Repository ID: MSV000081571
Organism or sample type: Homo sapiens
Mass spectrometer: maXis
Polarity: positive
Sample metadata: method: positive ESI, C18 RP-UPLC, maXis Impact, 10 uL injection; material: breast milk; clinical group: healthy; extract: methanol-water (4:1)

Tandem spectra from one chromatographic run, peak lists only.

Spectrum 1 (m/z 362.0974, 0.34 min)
85.030 [157] | 91.038 [149] | 97.027 [303] | 115.040 [106] | 127.038 [272] | 140.024 [141] | 140.988 [108] | 145.050 [286] | 155.030 [107] | 158.995 [244] | 163.061 [119] | 170.997 [166] | 177.009 [115] | 182.032 [873] | 189.007 [147] | 191.038 [999] | 200.042 [344] | 201.007 [323] | 213.005 [105] | 219.015 [172] | 237.027 [324] | 242.055 [114] | 261.029 [428] | 272.062 [201] | 279.040 [667] | 280.040 [120] | 305.083 [167] | 347.095 [268]

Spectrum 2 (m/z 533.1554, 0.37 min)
97.030 [22] | 145.052 [22] | 182.034 [146] | 191.040 [305] | 200.044 [163] | 219.018 [31] | 242.056 [53] | 251.057 [27] | 254.056 [26] | 261.028 [70] | 263.059 [197] | 272.065 [471] | 273.066 [21] | 279.040 [91] | 281.071 [196] | 321.048 [122] | 332.083 [24] | 333.051 [21] | 344.088 [133] | 353.091 [391] | 354.090 [41] | 362.096 [999] | 363.065 [46] | 363.100 [93] | 364.099 [32] | 381.071 [35] | 382.070 [20] | 441.088 [21]

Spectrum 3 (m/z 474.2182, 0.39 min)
85.029 [28] | 86.098 [280] | 87.099 [20] | 90.057 [11] | 91.037 [10] | 97.028 [34] | 113.074 [15] | 116.039 [11] | 127.041 [32] | 128.040 [16] | 130.047 [11] | 132.077 [50] | 132.102 [999] | 133.080 [12] | 133.104 [121] | 145.049 [90] | 163.060 [43] | 221.019 [11] | 279.053 [14]

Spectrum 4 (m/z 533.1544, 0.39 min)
97.032 [23] | 127.037 [21] | 182.034 [173] | 191.039 [346] | 200.044 [240] | 242.052 [77] | 251.059 [31] | 261.028 [95] | 263.060 [334] | 272.064 [483] | 273.067 [21] | 279.039 [93] | 281.070 [227] | 302.073 [23] | 303.038 [22] | 321.051 [146] | 322.050 [30] | 323.080 [30] | 332.083 [48] | 344.083 [160] | 345.085 [21] | 353.092 [482] | 354.092 [38] | 362.097 [999] | 363.059 [44] | 363.099 [57] | 364.093 [41] | 381.072 [67]

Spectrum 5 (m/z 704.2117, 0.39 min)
145.050 [43] | 163.060 [110] | 204.088 [14] | 272.065 [16] | 281.073 [13] | 325.112 [50] | 343.124 [14] | 353.089 [32] | 362.096 [258] | 363.098 [19] | 365.105 [999] | 366.110 [67]

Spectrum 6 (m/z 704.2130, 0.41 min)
127.039 [19] | 145.049 [42] | 163.060 [134] | 164.065 [11] | 204.088 [15] | 263.059 [17] | 272.066 [19] | 281.072 [17] | 325.114 [53] | 343.124 [16] | 344.086 [10] | 353.093 [39] | 362.097 [240] | 363.098 [23] | 365.105 [999] | 366.109 [58]

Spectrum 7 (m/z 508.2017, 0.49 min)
91.038 [28] | 97.031 [14] | 107.050 [20] | 111.044 [13] | 120.082 [999] | 121.085 [78] | 127.044 [19] | 129.052 [17] | 131.048 [58] | 138.058 [17] | 145.048 [41] | 148.166 [12] | 149.059 [96] | 163.056 [18] | 166.087 [545] | 167.087 [49] | 168.070 [28] | 186.077 [21] | 200.042 [24] | 208.102 [12] | 247.011 [12] | 261.018 [12] | 279.038 [34] | 305.087 [12] | 337.100 [15] | 347.094 [13] | 365.107 [137] | 478.111 [13]

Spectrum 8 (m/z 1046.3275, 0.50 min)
163.061 [42] | 204.091 [11] | 281.070 [10] | 325.115 [41] | 343.123 [54] | 353.098 [24] | 360.153 [15] | 362.097 [999] | 363.098 [68] | 364.095 [17] | 365.105 [145] | 366.139 [34] | 533.154 [327] | 533.655 [147] | 534.163 [71] | 534.660 [37] | 704.222 [13]

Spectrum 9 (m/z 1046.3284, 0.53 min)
138.051 [11] | 163.060 [52] | 168.064 [13] | 204.087 [14] | 281.074 [13] | 325.112 [55] | 343.123 [37] | 353.086 [11] | 360.143 [13] | 362.097 [999] | 363.100 [102] | 364.090 [32] | 365.106 [146] | 366.106 [21] | 366.146 [16] | 533.154 [323] | 533.655 [104] | 534.155 [35] | 535.159 [18] | 702.741 [13]

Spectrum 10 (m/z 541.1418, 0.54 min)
127.041 [80] | 145.051 [87] | 163.060 [126] | 175.016 [77] | 190.021 [72] | 198.972 [82] | 199.022 [75] | 216.980 [177] | 234.990 [113] | 235.992 [100] | 259.081 [78] | 261.024 [90] | 271.046 [144] | 277.000 [999] | 277.998 [125] | 278.996 [108] | 289.000 [93] | 295.009 [294] | 307.015 [82] | 319.014 [187] | 337.023 [244] | 341.020 [78] | 352.068 [75] | 379.034 [519] | 380.039 [145] | 395.044 [84] | 397.043 [500] | 399.044 [75]

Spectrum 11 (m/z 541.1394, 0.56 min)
138.056 [62] | 163.059 [75] | 186.969 [161] | 198.967 [140] | 200.042 [81] | 216.980 [101] | 224.987 [85] | 234.986 [121] | 257.768 [70] | 262.037 [81] | 275.002 [79] | 277.001 [999] | 279.035 [80] | 284.076 [95] | 289.012 [105] | 290.056 [203] | 295.007 [434] | 298.013 [75] | 319.019 [106] | 331.010 [137] | 337.024 [143] | 361.072 [133] | 365.106 [109] | 370.076 [98] | 374.991 [77] | 379.031 [369] | 395.054 [110] | 397.046 [326]

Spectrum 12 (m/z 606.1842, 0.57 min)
159.062 [57] | 173.015 [54] | 179.059 [84] | 182.037 [202] | 191.039 [277] | 200.043 [270] | 238.033 [70] | 242.053 [62] | 247.048 [68] | 263.061 [170] | 264.081 [90] | 272.062 [348] | 273.064 [112] | 279.046 [121] | 281.070 [186] | 303.052 [83] | 332.093 [74] | 353.089 [215] | 354.098 [134] | 362.098 [999] | 363.102 [97] | 366.106 [55] | 393.077 [68] | 426.128 [58] | 435.127 [393] | 436.122 [173] | 441.084 [58] | 483.200 [65]

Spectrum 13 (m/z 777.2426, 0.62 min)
263.071 [37] | 264.063 [41] | 267.053 [32] | 272.067 [85] | 272.988 [30] | 277.003 [131] | 292.092 [30] | 295.009 [37] | 297.000 [37] | 337.027 [84] | 344.104 [46] | 347.086 [34] | 353.089 [147] | 362.097 [507] | 363.063 [32] | 363.095 [49] | 365.099 [45] | 366.131 [49] | 397.043 [127] | 398.048 [36] | 415.058 [46] | 433.020 [260] | 435.015 [84] | 435.124 [999] | 436.128 [48] | 556.149 [30] | 559.538 [34] | 606.188 [37]

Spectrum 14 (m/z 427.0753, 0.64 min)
85.035 [48] | 98.980 [55] | 105.038 [59] | 140.983 [56] | 143.001 [103] | 152.023 [61] | 158.998 [174] | 162.999 [60] | 165.008 [47] | 170.996 [98] | 177.007 [131] | 189.006 [235] | 191.042 [49] | 195.020 [128] | 201.008 [105] | 209.013 [48] | 212.026 [58] | 212.999 [63] | 213.047 [49] | 219.015 [158] | 237.028 [247] | 242.057 [54] | 246.056 [49] | 261.029 [456] | 279.039 [999] | 280.045 [71] | 281.043 [88] | 321.049 [152]

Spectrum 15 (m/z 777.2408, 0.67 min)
245.060 [47] | 252.967 [61] | 261.091 [51] | 264.069 [106] | 272.061 [94] | 277.001 [167] | 289.011 [87] | 295.011 [93] | 329.031 [137] | 337.025 [155] | 348.006 [53] | 353.097 [163] | 354.104 [47] | 362.097 [548] | 363.100 [103] | 365.104 [98] | 397.046 [220] | 398.049 [104] | 399.047 [66] | 433.018 [433] | 435.018 [135] | 435.123 [999] | 435.197 [51] | 436.121 [164] | 483.107 [63] | 485.003 [50] | 536.049 [53] | 739.151 [58]

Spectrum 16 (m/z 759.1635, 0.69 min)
166.049 [53] | 205.094 [89] | 232.026 [53] | 257.097 [62] | 261.031 [159] | 279.040 [440] | 279.084 [61] | 292.105 [92] | 297.051 [53] | 321.049 [585] | 322.048 [89] | 333.047 [65] | 365.101 [90] | 393.072 [194] | 394.076 [58] | 417.046 [351] | 419.041 [77] | 435.059 [517] | 436.052 [170] | 483.104 [999] | 484.101 [138] | 493.545 [65] | 512.031 [73] | 543.116 [80] | 603.143 [462] | 604.157 [62] | 712.240 [52] | 749.028 [57]

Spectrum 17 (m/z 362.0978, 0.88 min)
91.038 [277] | 97.031 [940] | 97.065 [273] | 101.022 [283] | 105.031 [384] | 115.033 [397] | 127.037 [364] | 134.998 [430] | 145.046 [299] | 146.027 [433] | 149.011 [384] | 162.191 [407] | 170.996 [520] | 177.003 [648] | 182.046 [540] | 185.038 [283] | 189.009 [569] | 191.037 [999] | 201.003 [283] | 203.019 [602] | 216.015 [267] | 225.000 [299] | 261.026 [791] | 261.076 [358] | 272.065 [267] | 297.047 [270] | 333.050 [283] | 347.103 [449]

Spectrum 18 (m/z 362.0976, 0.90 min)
99.061 [235] | 105.030 [247] | 124.996 [342] | 127.038 [999] | 143.031 [224] | 169.060 [376] | 173.029 [451] | 191.041 [850] | 200.045 [353] | 213.008 [247] | 231.066 [385] | 237.028 [299] | 241.089 [244] | 261.029 [502] | 279.038 [244] | 297.985 [264] | 305.238 [238] | 307.932 [247] | 309.991 [281] | 342.245 [256] | 347.102 [362]

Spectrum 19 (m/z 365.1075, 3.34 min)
136.918 [79] | 163.081 [86] | 169.012 [56] | 180.048 [57] | 190.961 [55] | 197.935 [68] | 206.092 [55] | 216.027 [64] | 246.009 [56] | 260.961 [70] | 272.933 [57] | 338.880 [75] | 347.094 [105] | 348.090 [60] | 365.106 [999]

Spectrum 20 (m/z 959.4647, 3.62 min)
86.099 [36] | 143.117 [24] | 169.134 [28] | 171.073 [26] | 183.150 [260] | 184.156 [49] | 189.123 [86] | 197.129 [37] | 211.144 [199] | 211.193 [26] | 286.178 [999] | 287.179 [249] | 386.248 [39] | 484.258 [24] | 634.328 [24] | 729.355 [43] | 730.303 [28] | 734.829 [29] | 830.380 [31] | 830.642 [42] | 858.407 [51] | 858.919 [30] | 859.396 [39] | 859.909 [42] | 940.703 [26] | 955.752 [30] | 957.162 [31]

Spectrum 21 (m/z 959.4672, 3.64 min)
86.096 [32] | 143.118 [23] | 171.112 [39] | 183.148 [198] | 184.151 [34] | 187.147 [19] | 189.124 [59] | 190.123 [39] | 211.145 [183] | 258.113 [22] | 286.177 [999] | 287.183 [121] | 288.181 [37] | 385.245 [38] | 386.240 [30] | 429.249 [21] | 474.198 [22] | 729.331 [22] | 787.626 [29] | 788.376 [21] | 805.122 [19] | 826.388 [30] | 830.388 [18] | 858.401 [53] | 858.662 [19] | 858.897 [59] | 859.155 [20] | 859.373 [29]

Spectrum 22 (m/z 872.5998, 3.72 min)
86.098 [154] | 87.097 [64] | 143.116 [101] | 157.133 [496] | 158.131 [83] | 183.148 [287] | 189.134 [90] | 204.102 [68] | 211.145 [302] | 212.147 [124] | 227.066 [97] | 228.167 [160] | 238.148 [67] | 242.148 [74] | 244.092 [181] | 286.178 [999] | 286.216 [62] | 287.175 [134] | 357.180 [86] | 358.170 [56] | 367.174 [58] | 428.209 [97] | 514.303 [59] | 557.816 [57] | 726.587 [60] | 770.047 [58] | 850.741 [69] | 856.283 [69]

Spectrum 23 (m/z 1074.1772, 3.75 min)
86.095 [64] | 130.101 [44] | 135.002 [42] | 173.087 [40] | 183.153 [146] | 201.125 [38] | 211.147 [150] | 227.066 [40] | 244.092 [41] | 286.176 [999] | 287.181 [205] | 311.230 [40] | 385.250 [53] | 399.190 [40] | 616.941 [44] | 701.794 [62] | 774.699 [42] | 797.416 [41] | 813.369 [46] | 897.407 [49] | 902.046 [40] | 940.433 [157] | 946.445 [60] | 967.162 [44] | 973.458 [43] | 979.148 [60] | 979.458 [41] | 979.820 [54]

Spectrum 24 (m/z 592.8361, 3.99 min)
120.079 [212] | 129.102 [454] | 181.098 [363] | 185.093 [120] | 197.102 [272] | 198.126 [310] | 214.137 [137] | 217.134 [472] | 226.120 [999] | 227.121 [143] | 244.166 [588] | 245.125 [214] | 245.168 [110] | 268.133 [119] | 296.172 [269] | 313.203 [150] | 341.144 [179] | 357.245 [133] | 410.182 [136] | 444.236 [470] | 445.240 [155] | 484.787 [119] | 488.219 [133] | 507.222 [348] | 508.229 [108] | 544.792 [135] | 582.358 [207] | 583.846 [114]

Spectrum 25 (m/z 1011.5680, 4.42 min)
169.100 [461] | 169.136 [206] | 177.104 [223] | 197.130 [248] | 205.097 [259] | 211.149 [231] | 226.118 [999] | 268.168 [735] | 282.184 [256] | 340.166 [272] | 367.233 [404] | 410.243 [587] | 422.243 [223] | 453.245 [322] | 537.310 [200] | 566.322 [457] | 578.330 [246] | 770.418 [378] | 776.466 [270] | 780.449 [311] | 780.953 [276] | 829.971 [257] | 830.487 [329] | 883.505 [387] | 884.513 [209] | 924.983 [298] | 925.496 [202] | 975.563 [254]

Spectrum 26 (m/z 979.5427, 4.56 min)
169.099 [483] | 169.133 [262] | 183.147 [330] | 197.129 [260] | 198.122 [292] | 211.146 [165] | 226.118 [999] | 227.115 [251] | 268.166 [294] | 282.182 [232] | 283.125 [182] | 339.236 [194] | 340.184 [234] | 367.234 [385] | 410.241 [248] | 453.250 [239] | 566.325 [383] | 621.853 [274] | 677.399 [182] | 715.375 [205] | 770.424 [248] | 780.944 [166] | 883.501 [300] | 889.550 [202] | 973.495 [341] | 973.993 [616] | 975.012 [178] | 975.558 [185]

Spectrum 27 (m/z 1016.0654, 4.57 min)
136.077 [220] | 169.136 [470] | 183.154 [314] | 197.129 [616] | 211.148 [286] | 252.113 [308] | 282.178 [171] | 313.186 [250] | 325.186 [999] | 379.170 [172] | 396.226 [392] | 397.220 [201] | 415.257 [320] | 426.236 [248] | 509.308 [318] | 566.326 [244] | 572.325 [345] | 572.831 [291] | 577.313 [176] | 622.392 [314] | 729.405 [173] | 735.473 [203] | 862.480 [240] | 863.481 [215] | 973.289 [258] | 973.533 [266] | 973.779 [237] | 974.038 [196]

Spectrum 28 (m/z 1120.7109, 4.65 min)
169.096 [182] | 183.149 [293] | 198.127 [190] | 211.143 [517] | 226.120 [999] | 245.130 [199] | 261.126 [225] | 268.166 [275] | 282.180 [196] | 318.145 [337] | 324.229 [188] | 340.162 [447] | 344.193 [221] | 367.234 [353] | 410.238 [412] | 436.257 [225] | 437.221 [194] | 453.242 [265] | 465.218 [181] | 473.241 [385] | 480.317 [202] | 523.320 [200] | 566.334 [313] | 578.299 [175] | 677.400 [229] | 776.470 [252] | 1037.539 [223] | 1038.540 [184]

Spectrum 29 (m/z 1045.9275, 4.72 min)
136.076 [446] | 159.091 [223] | 183.148 [636] | 197.128 [205] | 211.143 [705] | 217.134 [217] | 226.120 [999] | 227.116 [227] | 233.125 [302] | 245.131 [296] | 261.125 [243] | 268.163 [597] | 282.187 [200] | 318.151 [207] | 332.156 [208] | 339.203 [273] | 340.163 [419] | 367.232 [305] | 410.239 [373] | 436.255 [224] | 453.252 [310] | 480.322 [203] | 566.326 [313] | 575.829 [219] | 578.296 [340] | 776.465 [291] | 889.556 [269] | 924.985 [199]

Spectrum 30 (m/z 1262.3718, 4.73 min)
169.096 [257] | 183.150 [439] | 211.143 [565] | 217.132 [290] | 226.119 [694] | 233.129 [237] | 268.165 [427] | 282.183 [336] | 318.144 [361] | 340.164 [477] | 344.199 [323] | 367.234 [423] | 410.240 [506] | 437.219 [369] | 453.248 [439] | 465.215 [590] | 473.242 [588] | 480.320 [317] | 566.329 [404] | 578.295 [386] | 677.398 [256] | 973.494 [361] | 973.992 [320] | 974.499 [269] | 1071.556 [516] | 1072.057 [999] | 1072.561 [420] | 1073.074 [277]
